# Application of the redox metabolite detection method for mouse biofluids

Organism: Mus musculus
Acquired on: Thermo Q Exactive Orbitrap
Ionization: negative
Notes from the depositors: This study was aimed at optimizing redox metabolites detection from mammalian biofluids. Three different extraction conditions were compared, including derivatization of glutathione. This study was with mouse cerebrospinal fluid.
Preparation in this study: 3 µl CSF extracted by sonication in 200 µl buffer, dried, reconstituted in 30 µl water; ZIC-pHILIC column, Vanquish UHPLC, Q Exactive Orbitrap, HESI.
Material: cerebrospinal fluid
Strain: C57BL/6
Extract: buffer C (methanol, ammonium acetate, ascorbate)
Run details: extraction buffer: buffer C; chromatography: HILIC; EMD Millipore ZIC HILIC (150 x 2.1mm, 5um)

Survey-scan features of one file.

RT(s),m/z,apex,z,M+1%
477,290.057,3.1e4,-,-
477,335.026,2.4e4,-,-
477,291.053,1.4e5,1,12
477,105.008,9.0e4,-,-
477,152.996,8.6e4,-,-
477,331.054,8.4e4,-,-
477,211.001,7.9e4,-,-
477,446.991,7.9e4,-,-
477,103.007,7.5e4,-,-
477,365.013,6.5e4,-,-
477,215.033,6.3e4,-,-
477,189.021,5.2e4,-,-
477,160.962,5.2e4,-,-
477,353.036,5.1e4,-,-
477,395.045,5.0e4,-,-
477,160.842,5.0e4,-,-
477,406.998,4.4e4,-,-
477,431.031,4.3e4,-,-
477,748.082,3.5e4,-,-
477,171.041,3.3e4,-,-
477,229.000,3.1e4,-,-
477,112.999,3.0e4,-,-
477,99.045,2.8e4,-,-
477,100.988,2.7e4,-,-
477,262.062,2.7e4,-,-
477,90.028,2.4e4,-,-
477,563.069,2.2e4,-,-
477,202.036,2.1e4,-,-
477,305.953,1.9e4,-,-
478,315.034,1.2e5,-,-
478,365.084,8.0e4,-,-
478,338.051,2.7e4,-,-
478,135.024,1.2e5,-,-
478,133.014,8.7e4,-,-
478,173.082,7.1e4,-,-
478,309.053,6.9e4,-,-
478,93.019,3.7e4,-,-
478,209.989,3.3e4,-,-
478,230.067,3.2e4,-,-
478,163.080,3.1e4,-,-
478,155.072,2.7e4,-,-
478,183.006,2.6e4,-,-
478,225.186,2.6e4,-,-
478,374.113,2.6e4,-,-
478,351.016,2.5e4,-,-
478,91.040,2.4e4,-,-
478,351.003,2.3e4,-,-
478,309.280,2.0e4,-,-
478,305.032,1.9e4,-,-
480,228.009,6.4e4,-,-
480,341.019,1.5e5,1,12
480,96.977,1.0e5,-,-
480,323.079,3.1e4,-,-
480,332.057,3.0e4,-,-
480,234.158,3.0e4,-,-
480,278.942,2.9e4,-,-
480,529.036,2.5e4,-,-
480,289.018,2.5e4,-,-
481,263.058,1.1e5,-,-
481,199.805,5.9e4,-,-
481,329.073,3.4e4,-,-
481,179.989,3.4e4,-,-
481,418.996,3.4e4,-,-
481,143.035,3.2e4,-,-
481,377.053,3.0e4,-,-
481,122.033,2.6e4,-,-
481,257.240,2.3e4,-,-
483,249.025,6.0e4,-,-
483,336.062,8.4e4,-,-
483,281.058,4.7e4,-,-
483,169.087,3.8e4,-,-
483,507.058,3.8e4,-,-
483,137.024,3.1e4,-,-
483,125.024,2.6e4,-,-
483,270.252,2.6e4,-,-
483,102.028,2.6e4,-,-
483,356.110,2.3e4,-,-
484,308.067,5.8e4,-,-
484,163.034,1.4e5,-,-
484,377.034,1.4e5,1,21
484,210.983,1.2e5,-,-
484,222.981,1.1e5,-,-
484,132.868,9.7e4,-,-
484,313.024,9.5e4,-,-
484,299.062,9.3e4,-,-
484,317.032,8.3e4,-,-
484,271.067,6.9e4,-,-
484,116.983,6.8e4,-,-
484,128.983,6.0e4,-,-
484,224.940,5.8e4,-,-
484,351.055,4.2e4,-,-
484,330.021,3.9e4,-,-
484,434.009,3.4e4,-,-
484,280.236,3.3e4,-,-
484,333.044,3.1e4,-,-
484,118.999,2.4e4,-,-
484,125.097,2.3e4,-,-
484,381.000,2.2e4,-,-
484,590.059,2.0e4,-,-
486,293.049,8.8e4,-,-
